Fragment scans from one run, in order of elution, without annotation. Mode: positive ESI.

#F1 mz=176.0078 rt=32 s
- >30%: 86.0032 / 95.0083 / 104.0121
- 10-30%: 86.9990 / 94.9923 / 95.9983 / 116.0046 / 125.0082 / 146.0084
- <10%: 86.1127

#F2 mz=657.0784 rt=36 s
- >30%: 219.0176 / 451.0369
- 10-30%: 173.0100 / 182.9947 / 186.9897 / 191.0194 / 201.0040 / 237.0263 / 389.0359 / 407.0603

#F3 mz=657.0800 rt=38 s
- >30%: 451.0346
- 10-30%: 143.0045 / 173.0086 / 191.0254 / 201.0056 / 204.9983 / 219.0190 / 220.9959 / 237.0284 / 433.0222

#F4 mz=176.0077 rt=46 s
- >30%: 95.0075
- 10-30%: 86.0018 / 86.9923 / 104.0133 / 116.0042
- <10%: 76.9966 / 95.9961 / 109.9875 / 125.0139 / 146.0058

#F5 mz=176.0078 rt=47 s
- >30%: 86.0021 / 95.0079 / 104.0122 / 116.0042
- 10-30%: 76.9969 / 146.0008
- <10%: 77.9884 / 89.9623 / 105.0087 / 106.9990

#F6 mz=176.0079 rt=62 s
- >30%: 86.0027 / 95.0084
- 10-30%: 76.9987 / 104.0131 / 116.0058
- <10%: 86.9918 / 87.9960 / 96.0003 / 108.0059 / 116.9940

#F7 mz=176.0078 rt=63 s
- >30%: 86.0036 / 95.0104
- 10-30%: 77.9895 / 86.9937 / 96.0045 / 104.0150 / 116.0041
- <10%: 76.9971 / 107.9985 / 109.9870

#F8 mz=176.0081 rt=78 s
- >30%: 95.0090
- 10-30%: 86.0022 / 96.0035 / 104.0146 / 116.0049 / 146.0090
- <10%: 76.9991 / 86.9944 / 94.9859 / 107.9888

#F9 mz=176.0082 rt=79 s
- >30%: 86.0028 / 95.0082 / 104.0143
- 10-30%: 86.9925 / 96.0064 / 106.9995 / 116.0051
- <10%: 76.9967 / 97.0059 / 125.0102

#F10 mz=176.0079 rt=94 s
- >30%: 86.0027 / 95.0091
- 10-30%: 76.9986 / 86.9916 / 104.0142 / 116.0049 / 125.0104
- <10%: 76.9849 / 105.0075 / 107.0003

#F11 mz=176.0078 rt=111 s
- >30%: 86.0034 / 95.0086
- 10-30%: 104.0131 / 116.0049
- <10%: 76.9994 / 85.9844 / 86.9881 / 125.0098 / 136.9975 / 146.0071

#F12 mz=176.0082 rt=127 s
- >30%: 86.0034 / 95.0087
- 10-30%: 76.9958 / 86.9926 / 96.0059 / 104.0117 / 116.0047
- <10%: 72.9904 / 106.9979 / 118.9487

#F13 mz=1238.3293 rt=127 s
- >30%: 287.0550
- 10-30%: 288.0586 / 449.1093
- <10%: 85.0280 / 127.0402 / 145.0487 / 450.1116 / 611.1616

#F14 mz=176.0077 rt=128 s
- >30%: 86.0012 / 95.0088 / 104.0125
- 10-30%: 116.0062
- <10%: 76.9985 / 86.9915 / 105.0035 / 116.9952 / 146.0048 / 147.0059

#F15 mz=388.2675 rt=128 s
- >30%: 119.0848 / 214.1419 / 216.1563 / 254.1764 / 273.1805 / 334.2369 / 335.2427
- 10-30%: 196.1373 / 276.1920 / 352.2417

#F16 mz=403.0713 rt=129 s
- >30%: 287.0533 / 361.0225 / 379.0326
- 10-30%: 117.0529 / 196.1285 / 219.0172 / 334.0641 / 363.0636
- <10%: 241.0473 / 381.0775

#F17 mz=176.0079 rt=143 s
- >30%: 86.0022 / 95.0090
- 10-30%: 76.9986 / 86.9934 / 96.0021 / 104.0130 / 116.0044 / 146.0074
- <10%: 107.0008 / 125.0099

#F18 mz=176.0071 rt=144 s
- >30%: 86.0041 / 95.0085 / 104.0141
- 10-30%: 86.9932 / 116.0046
- <10%: 72.9900 / 76.9939 / 95.9977 / 99.0068 / 146.0098

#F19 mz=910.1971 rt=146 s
- >30%: 271.0604
- 10-30%: 272.0634 / 447.0947
- <10%: 301.0725 / 448.0917

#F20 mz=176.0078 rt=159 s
- >30%: 86.0033 / 95.0085 / 104.0147
- 10-30%: 76.9982 / 96.0048
- <10%: 86.9919 / 97.9952 / 116.0045 / 125.0109 / 146.0070

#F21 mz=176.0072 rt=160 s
- >30%: 86.0025 / 95.0090 / 116.0078
- 10-30%: 76.9993 / 104.0131
- <10%: 86.9923 / 102.9520 / 103.9778 / 118.9494 / 146.0063

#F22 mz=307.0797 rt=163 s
- >30%: 229.0492
- 10-30%: 187.0393 / 230.0544
- <10%: 173.0584 / 201.0524 / 211.0391 / 219.0292 / 247.0582 / 257.0444 / 275.0526

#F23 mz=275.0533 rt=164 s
- >30%: 187.0387 / 229.0500
- 10-30%: 155.0562 / 201.0525 / 224.2066
- <10%: 127.0525 / 170.0698 / 197.0297 / 247.0531 / 258.0504

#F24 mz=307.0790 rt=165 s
- >30%: 187.0372 / 229.0491
- 10-30%: 257.0450
- <10%: 155.0601 / 188.0457 / 205.0472 / 220.0340 / 230.0541 / 252.8914 / 275.0576

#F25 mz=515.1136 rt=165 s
- >30%: 229.0485 / 230.0525 / 275.0549
- 10-30%: 245.0413 / 273.0450 / 276.0604 / 291.0527
- <10%: 199.0423 / 277.0703 / 515.1202

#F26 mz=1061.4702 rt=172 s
- >30%: 443.2801
- 10-30%: 295.1002 / 331.2270 / 425.2699 / 444.2847 / 445.2956 / 605.3328
- <10%: 145.0485 / 163.0599 / 407.2611

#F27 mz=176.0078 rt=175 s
- >30%: 86.0038 / 95.0084 / 104.0145
- 10-30%: 76.9980 / 116.0057
- <10%: 77.9851 / 85.9305 / 86.9935 / 109.9883 / 146.0032

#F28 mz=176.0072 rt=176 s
- >30%: 95.0095
- 10-30%: 86.0044 / 86.9944 / 95.9981 / 104.0144 / 116.0053
- <10%: 76.9976 / 107.9889 / 117.0037 / 125.0096

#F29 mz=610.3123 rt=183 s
- >30%: 107.0486
- 10-30%: 133.0639 / 297.1493
- <10%: 108.0533 / 247.0691 / 298.1545

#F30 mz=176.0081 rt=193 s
- >30%: 86.0039 / 95.0091 / 104.0134 / 116.0064
- 10-30%: 76.9978 / 77.9873 / 86.9956 / 95.9973 / 107.0000 / 146.0078

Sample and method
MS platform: Maxis II HD Bruker q-TOF
Material: 2-hydroxy-2-(2-methoxy-2-oxoethyl)butanedioic acid
Run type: standard
Dataset: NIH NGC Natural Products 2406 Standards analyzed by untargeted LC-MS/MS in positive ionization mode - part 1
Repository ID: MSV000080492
